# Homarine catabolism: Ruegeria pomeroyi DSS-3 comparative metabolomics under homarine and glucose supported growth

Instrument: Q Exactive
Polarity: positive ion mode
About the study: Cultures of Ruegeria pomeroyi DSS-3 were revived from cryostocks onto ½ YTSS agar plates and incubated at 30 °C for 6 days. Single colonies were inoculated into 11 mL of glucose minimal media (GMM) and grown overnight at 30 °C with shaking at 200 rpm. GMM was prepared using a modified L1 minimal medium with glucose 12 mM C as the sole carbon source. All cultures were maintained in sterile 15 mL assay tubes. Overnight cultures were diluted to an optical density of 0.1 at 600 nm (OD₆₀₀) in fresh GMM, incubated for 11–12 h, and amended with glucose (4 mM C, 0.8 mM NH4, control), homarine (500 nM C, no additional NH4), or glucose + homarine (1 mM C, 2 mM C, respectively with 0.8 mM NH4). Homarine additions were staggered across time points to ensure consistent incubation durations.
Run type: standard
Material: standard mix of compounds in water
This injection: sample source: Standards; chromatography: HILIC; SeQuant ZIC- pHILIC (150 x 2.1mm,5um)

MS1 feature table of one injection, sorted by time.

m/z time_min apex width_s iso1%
130.0612 20.24 1.9e4 77 -
343.1538 20.27 1.9e4 30 -
94.5460 20.29 5.5e4 16 -
167.1067 20.32 1.9e4 58 -
199.1806 20.33 2.1e4 38 -
438.9977 20.35 1.9e4 76 -
119.0836 20.35 1.8e4 26 -
243.0313 20.36 2.1e4 41 -
95.0496 20.38 6.2e4 9 -
164.0336 20.38 1.9e4 33 -
304.9926 20.40 1.8e4 74 -
229.1435 20.41 1.8e4 22 -
96.0561 20.43 2.4e4 37 -
101.1078 20.43 2.1e4 43 -
237.9540 20.43 1.8e4 50 -
174.1125 20.44 2.0e4 100 -
75.0560 20.46 1.5e5 30 -
94.5459 20.47 5.3e4 17 -
72.0451 20.47 2.0e4 20 -
121.9733 20.47 1.8e4 81 -
211.1692 20.49 2.2e4 79 -
60.0674 20.50 5.2e4 55 -
175.1230 20.50 1.8e4 20 -
255.9623 20.54 1.9e4 75 -
542.9399 20.55 2.0e4 46 -
95.0496 20.57 7.4e4 12 -
254.9656 20.57 1.9e4 44 -
434.9293 20.57 1.8e4 45 -
175.1190 20.58 3.6e4 36 -
125.9864 20.58 1.8e4 49 -
139.0866 20.63 1.9e4 29 -
212.9384 20.66 1.9e4 40 -
84.0450 20.67 1.9e4 30 -
278.9946 20.67 1.9e4 45 -
234.1336 20.67 1.9e4 189 -
128.0820 20.72 2.0e4 56 -
143.0816 20.75 1.8e4 15 -
91.0548 20.77 2.9e4 69 -
137.0822 20.80 1.9e4 78 -
274.2739 20.81 2.0e4 51 -
149.0822 20.81 1.9e4 48 -
140.0212 20.83 7.6e4 59 -
145.9855 20.83 1.9e4 51 -
171.1379 20.83 1.9e4 127 -
95.0496 20.85 5.8e4 8 -
304.9367 20.85 2.3e4 28 -
175.1229 20.86 2.0e4 42 -
345.9156 20.88 2.0e4 22 -
116.0022 20.89 6.5e4 183 -
150.0267 20.89 4.8e4 166 -
94.5458 20.91 5.6e4 26 -
193.1587 20.91 1.9e4 26 -
165.0304 20.92 2.2e4 92 -
140.0168 20.96 2.0e4 37 -
197.9720 20.96 1.8e4 39 -
360.1803 20.99 1.9e4 7 -
155.1066 20.99 1.8e4 57 -
95.0496 21.00 7.3e4 9 -
238.9507 21.00 1.9e4 48 -
212.9383 21.02 2.0e4 31 -
498.9501 21.02 1.9e4 62 -
224.0998 21.03 2.1e4 50 -
343.2953 21.03 2.1e4 66 -
156.1020 21.08 2.2e4 56 -
167.1066 21.10 2.4e4 11 -
139.0754 21.14 2.5e4 41 -
226.7266 21.14 1.8e4 36 -
120.0907 21.16 2.0e4 52 -
95.0495 21.17 6.5e4 5 -
164.0335 21.17 1.8e4 23 -
94.5458 21.19 5.5e4 25 -
140.0168 21.19 2.0e4 27 -
127.0616 21.30 2.1e4 47 -
542.9401 21.30 2.0e4 37 -
138.0914 21.33 7.3e4 182 -
104.0495 21.33 1.9e4 54 -
130.9330 21.33 1.8e4 18 -
95.0496 21.34 6.9e4 10 -
222.9654 21.34 2.8e4 29 -
220.9901 21.34 2.1e4 61 -
139.0866 21.34 1.9e4 40 -
501.9136 21.34 1.8e4 36 -
221.0709 21.36 2.1e4 49 -
195.1225 21.36 1.9e4 19 -
94.5459 21.41 6.1e4 19 -
151.0970 21.41 1.9e4 32 -
184.0292 21.42 2.1e4 78 -
172.1161 21.44 1.9e4 25 -
183.9392 21.44 1.9e4 34 -
61.0488 21.45 1.6e5 10 -
181.9389 21.47 4.2e4 32 -
95.0496 21.48 7.2e4 11 -
199.9495 21.48 2.0e4 31 -
174.1125 21.52 1.8e4 32 -
280.9559 21.53 2.1e4 34 -
85.0766 21.58 1.1e5 4 -
222.9525 21.59 2.6e4 37 -
199.1805 21.59 2.0e4 80 -
67.0424 21.59 1.9e4 25 -
125.0963 21.61 1.8e4 21 -
225.9842 21.64 2.0e4 45 -
103.0870 21.66 7.0e4 6 -
525.8942 21.66 1.9e4 23 -
126.1027 21.66 1.9e4 15 -
60.0674 21.67 5.1e4 35 -
156.9826 21.67 2.1e4 41 -
536.1652 21.67 1.8e4 33 -
438.9979 21.67 1.8e4 19 -
95.0496 21.69 7.2e4 7 -
130.9330 21.69 2.2e4 64 -
124.0040 21.73 4.6e4 243 -
94.5459 21.75 5.9e4 21 -
439.9945 21.78 1.8e4 76 -
95.0496 21.81 7.4e4 7 -
128.0820 21.81 2.1e4 45 -
128.1071 21.83 1.9e4 39 -
142.1227 21.84 2.0e4 21 -
188.1281 21.86 2.2e4 68 -
95.0496 21.87 7.8e4 12 -
169.0859 21.87 2.1e4 30 -
102.0747 21.87 1.8e4 9 -
211.1692 21.87 1.8e4 72 -
96.0561 21.89 1.8e4 65 -
294.2062 21.90 1.8e4 44 -
94.5463 21.92 5.1e4 13 -
97.0653 21.92 2.3e4 68 -
154.0975 21.92 1.8e4 30 -
164.0336 21.94 2.1e4 11 -
140.0167 21.94 2.0e4 34 -
226.7223 21.94 1.8e4 31 -
542.9400 21.95 2.3e4 23 -
345.9158 21.95 2.1e4 55 -
223.0582 21.95 1.8e4 9 -
60.0673 21.97 4.7e4 10 -
113.0713 21.98 7.2e4 134 -
94.5463 22.00 5.1e4 17 -
140.0818 22.01 6.2e4 84 -
169.1223 22.03 1.8e4 31 -
287.0209 22.04 1.9e4 18 -
104.0495 22.06 2.5e4 7 -
245.9685 22.06 2.0e4 51 -
184.0292 22.08 2.1e4 35 -
86.0970 22.09 1.8e4 22 -
290.2689 22.11 2.1e4 40 -
121.0763 22.11 1.9e4 11 -
239.1280 22.11 1.8e4 11 -
60.0673 22.14 5.2e4 12 -
198.1489 22.14 3.0e4 66 -
283.9538 22.14 1.8e4 27 -
268.1039 22.17 2.1e4 59 -
95.0496 22.20 7.9e4 13 -
202.9220 22.20 2.0e4 34 -
171.1379 22.22 1.9e4 42 -
94.5465 22.25 4.5e4 18 -
254.9655 22.25 2.0e4 10 -
195.0653 22.26 1.9e4 39 -
140.0818 22.28 7.3e4 41 -
103.0870 22.28 5.8e4 5 -
112.1124 22.28 5.6e4 475 -
119.0822 22.28 3.2e4 6 -
109.1015 22.28 2.5e4 54 -
102.0553 22.29 2.6e4 6 -
289.9583 22.29 2.0e4 56 -
304.2480 22.34 1.9e4 91 -
144.1383 22.34 1.9e4 88 -
339.3451 22.34 1.8e4 14 -
223.0965 22.36 1.1e5 649 -
95.0496 22.36 7.6e4 8 -
154.0975 22.37 1.9e4 44 -
492.3235 22.37 1.9e4 41 -
94.5472 22.40 3.9e4 17 -
178.0579 22.40 2.3e4 28 -
199.1693 22.42 2.1e4 69 -
156.1020 22.42 1.8e4 57 -
95.0496 22.48 7.6e4 12 -
94.5458 22.48 5.6e4 17 -
140.0169 22.48 2.0e4 40 -
224.9790 22.48 1.9e4 40 -
525.8940 22.48 1.8e4 32 -
177.0546 22.51 1.3e5 645 -
142.1227 22.53 2.0e4 35 -
96.0561 22.53 1.9e4 39 -
60.0674 22.59 4.7e4 35 -
119.0828 22.59 2.2e4 11 -
172.1161 22.59 1.8e4 43 -
228.2322 22.60 2.0e4 33 -
195.0653 22.60 2.0e4 7 -
145.9855 22.62 2.0e4 25 -
95.0496 22.63 9.5e4 10 -
156.9827 22.63 2.1e4 10 -
144.1019 22.63 1.9e4 37 -
122.0715 22.67 6.7e4 286 -
140.0212 22.77 7.2e4 68 -
283.9540 22.77 1.9e4 49 -
161.0591 22.79 1.9e4 14 -
95.0496 22.81 9.9e4 4 -
150.1026 22.81 1.9e4 79 -
252.1441 22.84 2.9e4 83 -
208.0394 22.85 2.3e4 75 -
179.0105 22.85 2.2e4 90 -
127.0504 22.85 2.0e4 30 -
124.0759 22.91 1.8e4 13 -
150.0914 22.94 2.2e4 92 -
90.5264 22.94 1.9e4 7 -
183.1017 22.94 1.9e4 16 -
199.0059 22.96 6.2e4 62 -
212.9860 22.96 3.7e4 46 -
192.0618 22.98 8.8e4 73 -
60.0674 22.98 5.3e4 14 -
437.9965 22.98 4.6e4 17 -
185.0576 22.98 2.1e4 16 -
115.5574 22.98 2.1e4 7 -
105.0434 22.98 2.1e4 21 -
98.0969 22.98 1.8e4 6 -
171.0434 22.99 2.0e4 33 -
174.1125 22.99 1.9e4 5 -
199.1805 23.01 1.9e4 25 -
94.5457 23.02 5.9e4 18 -
185.0240 23.02 1.9e4 10 -
110.0716 23.04 7.8e4 348 -
242.0196 23.04 2.5e4 41 -
139.0754 23.04 2.2e4 17 -
202.0672 23.04 1.8e4 18 -
95.0496 23.05 1.4e5 15 -
232.9837 23.05 3.9e4 34 -
170.0270 23.05 2.0e4 39 -
195.0652 23.07 1.9e4 16 -
412.9472 23.07 1.8e4 11 -
60.0674 23.08 4.8e4 26 -
523.8951 23.08 3.1e4 36 -
542.9400 23.08 2.9e4 19 -
304.9369 23.08 2.5e4 21 -
303.9592 23.08 2.2e4 29 -
143.9968 23.08 2.0e4 24 -
186.0543 23.08 2.0e4 33 -
145.9344 23.08 1.8e4 8 -
61.0679 23.08 1.8e4 28 -
166.0710 23.10 8.2e4 347 -
181.0477 23.10 6.9e4 95 -
163.0829 23.10 2.1e4 40 -
544.9387 23.10 1.9e4 33 -
239.0214 23.12 1.5e5 130 -
558.9172 23.12 2.1e4 16 -
543.9412 23.12 1.9e4 13 -
240.0221 23.13 6.1e4 113 -
496.9174 23.13 4.1e4 87 -
396.9698 23.13 3.2e4 38 -
439.9944 23.13 1.9e4 30 -
237.9873 23.15 1.3e5 580 -
253.9650 23.15 6.9e4 59 27
91.5429 23.15 2.9e4 9 -
346.9880 23.15 2.4e4 12 -
127.0504 23.15 1.8e4 11 -
102.0342 23.16 7.7e4 28 -
501.9135 23.16 3.5e4 18 -
390.9396 23.16 2.1e4 32 -
132.0656 23.16 1.9e4 24 -
518.8928 23.16 1.8e4 9 -
434.9292 23.16 1.8e4 19 -
94.5459 23.18 7.5e4 15 -
271.0079 23.18 3.2e4 56 -
438.9975 23.18 2.5e4 33 -
170.0467 23.18 2.3e4 21 -
216.0053 23.18 2.2e4 7 -
188.1282 23.18 2.2e4 31 -
225.9841 23.18 2.0e4 47 -
525.8942 23.18 1.9e4 27 -
195.9745 23.19 9.9e4 589 -
241.0187 23.19 6.8e4 83 -
227.0182 23.19 5.4e4 86 -
254.9989 23.19 2.5e4 32 -
269.0106 23.21 9.2e4 152 -
226.0215 23.21 4.9e4 64 -
352.9803 23.22 2.3e4 17 -
499.9515 23.22 2.1e4 24 -
184.0815 23.22 2.0e4 15 -
418.9516 23.22 1.8e4 14 -
223.9866 23.24 5.6e4 490 -
198.0086 23.24 5.4e4 64 -
108.0578 23.24 2.5e4 75 -
95.0496 23.25 1.6e5 10 -
182.0313 23.25 1.4e5 496 -
239.9847 23.25 5.9e4 147 -
314.0015 23.25 5.4e4 101 -
498.9503 23.25 2.8e4 14 -
223.0583 23.25 2.7e4 30 -
245.9686 23.25 2.3e4 6 -
179.0106 23.25 1.8e4 12 -
140.0167 23.27 3.6e4 9 -
307.9563 23.27 2.7e4 40 -
201.0303 23.27 2.0e4 37 -
221.0710 23.27 2.0e4 9 -
154.0444 23.27 1.8e4 10 -
206.9340 23.27 1.8e4 8 -
270.0115 23.29 3.1e4 107 -
135.1017 23.29 2.5e4 36 -
302.9982 23.29 2.2e4 24 -
498.9159 23.29 1.9e4 11 -
126.0414 23.30 5.7e4 101 -
240.9858 23.30 2.6e4 7 -
173.0810 23.30 1.9e4 23 -
229.1435 23.32 2.3e4 55 -
270.1481 23.32 1.8e4 20 -
231.9830 23.33 1.3e5 138 -
502.9143 23.33 2.0e4 8 -
142.0483 23.35 2.5e4 21 -
157.0860 23.35 1.9e4 23 -
412.9478 23.37 2.4e4 11 -
123.0806 23.37 2.1e4 9 -
226.7252 23.37 1.9e4 23 -
100.0873 23.37 1.8e4 7 -
92.0373 23.38 5.2e4 6 -
165.0639 23.38 5.1e4 257 -
140.0212 23.40 9.7e4 32 -
182.0238 23.41 1.2e5 67 -
140.9972 23.41 5.5e4 55 -
202.0856 23.41 2.1e4 13 -
254.9990 23.41 2.1e4 25 -
158.0313 23.41 1.9e4 20 -
141.0050 23.41 1.9e4 5 -
138.0342 23.41 1.8e4 8 -
214.9714 23.43 2.4e4 26 -
167.0927 23.43 2.1e4 17 -
224.0549 23.44 3.4e4 20 -
101.0602 23.44 2.1e4 5 -
647.8840 23.44 1.8e4 7 -
222.9525 23.44 1.8e4 5 -
125.0447 23.46 7.5e4 94 -
92.0372 23.46 4.0e4 5 -
109.0652 23.46 1.9e4 13 -
94.5458 23.47 8.4e4 19 -
137.0822 23.47 4.4e4 26 -
142.0644 23.47 2.1e4 10 -
102.0918 23.49 1.4e5 195 -
167.0468 23.49 8.2e4 64 -
124.0375 23.49 4.8e4 122 -
207.0727 23.49 4.1e4 88 -
184.0807 23.49 2.7e4 11 -
61.0512 23.49 2.0e4 13 -
203.0067 23.50 5.9e4 66 -
390.9398 23.50 2.9e4 21 -
152.0389 23.50 2.4e4 21 -
112.0559 23.50 2.3e4 15 -
260.9974 23.50 2.1e4 6 -
149.0598 23.50 1.9e4 44 -
240.9982 23.52 6.7e4 124 -
197.0166 23.52 4.5e4 6 -
104.9082 23.52 2.6e4 60 -
184.0373 23.54 3.1e4 26 -
222.9654 23.54 2.3e4 11 -
101.0278 23.54 2.2e4 21 -
181.9389 23.55 4.9e4 36 -
120.0559 23.57 2.7e4 24 -
171.9595 23.58 6.4e4 124 -
92.0375 23.58 3.9e4 7 -
139.0867 23.58 2.3e4 18 -
140.0044 23.60 5.4e4 80 -
221.0174 23.60 2.7e4 92 -
416.9785 23.60 2.5e4 50 -
154.9903 23.61 1.1e5 25 -
113.9640 23.61 3.9e4 20 -
186.0543 23.61 3.0e4 33 -
345.9417 23.61 2.6e4 45 -
91.0422 23.61 2.6e4 36 -
135.1018 23.61 2.3e4 14 -
173.0810 23.63 2.4e4 12 -
173.0009 23.63 2.1e4 15 -
284.9880 23.64 5.7e4 138 -
158.1177 23.64 2.9e4 39 -
188.1284 23.64 2.3e4 13 -
150.0914 23.64 2.2e4 19 -
126.0915 23.64 2.1e4 27 -
168.0438 23.66 8.3e4 75 -
261.9462 23.66 2.2e4 14 -
141.0139 23.66 2.1e4 29 -
196.0169 23.67 2.6e4 17 -
178.0230 23.67 2.1e4 13 -
101.0281 23.67 2.1e4 10 -
260.9977 23.67 2.0e4 7 -
261.0056 23.67 2.0e4 7 -
415.9816 23.67 2.0e4 6 -
216.0938 23.69 3.4e4 6 -
163.0754 23.69 2.2e4 20 -
114.9556 23.69 2.0e4 15 -
94.5461 23.71 7.8e4 16 -
123.0666 23.71 2.8e4 13 -
158.0813 23.71 2.2e4 8 -
172.0718 23.71 1.9e4 12 -
244.1910 23.72 3.2e4 42 -
155.0815 23.72 2.0e4 5 -
183.1379 23.72 2.0e4 9 -
60.0582 23.74 1.6e5 14 -
112.0509 23.74 7.5e4 30 -
171.0435 23.74 3.1e4 61 -
149.0823 23.74 2.8e4 23 -
82.0270 23.74 1.9e4 23 -
85.0515 23.75 3.5e4 47 -
517.8911 23.75 2.8e4 26 -
113.0601 23.75 2.1e4 10 -
142.0863 23.75 2.0e4 7 -
